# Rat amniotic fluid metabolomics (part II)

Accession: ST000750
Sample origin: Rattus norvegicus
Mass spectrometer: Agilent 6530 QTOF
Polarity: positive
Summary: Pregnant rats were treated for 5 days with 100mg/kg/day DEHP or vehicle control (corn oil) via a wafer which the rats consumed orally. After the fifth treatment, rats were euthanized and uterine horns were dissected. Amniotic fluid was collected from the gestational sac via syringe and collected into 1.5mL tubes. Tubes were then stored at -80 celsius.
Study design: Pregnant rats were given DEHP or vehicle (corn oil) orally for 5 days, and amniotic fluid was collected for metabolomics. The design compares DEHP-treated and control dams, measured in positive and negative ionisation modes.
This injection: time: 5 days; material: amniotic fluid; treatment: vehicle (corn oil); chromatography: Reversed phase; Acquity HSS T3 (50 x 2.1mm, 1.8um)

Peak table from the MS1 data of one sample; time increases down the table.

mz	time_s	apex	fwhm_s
221.148	1402	2.2e3	13
541.830	1402	2.0e3	2
419.316	1402	1.9e3	4
394.275	1402	1.9e3	4
466.346	1403	4.7e3	3
187.983	1403	4.5e3	104
159.983	1403	3.6e3	36
395.308	1403	3.0e3	4
466.820	1403	2.4e3	3
337.237	1403	2.1e3	9
465.371	1403	9.8e3	3
444.309	1403	2.7e3	4
272.939	1404	2.0e3	5
127.967	1404	6.7e3	4
571.400	1404	2.7e3	3
421.328	1404	2.2e3	3
155.128	1404	2.0e3	6
821.600	1404	1.9e3	3
733.546	1405	3.1e3	6
777.571	1405	2.1e3	4
316.253	1405	7.6e3	3
611.410	1405	6.5e3	4
319.257	1405	2.5e3	4
689.531	1405	2.5e3	5
501.358	1406	3.4e3	4
374.340	1406	2.6e3	4
128.981	1406	2.4e3	13
645.494	1406	2.0e3	5
347.295	1407	8.2e3	3
158.997	1407	2.7e3	40
601.469	1407	2.3e3	4
370.277	1407	2.1e3	2
850.698	1408	3.1e3	40
557.439	1408	2.2e3	3
433.334	1408	2.1e3	5
178.951	1408	2.1e3	44
473.360	1408	5.1e3	3
156.986	1408	3.4e3	83
204.891	1408	1.9e3	12
255.945	1409	2.1e3	29
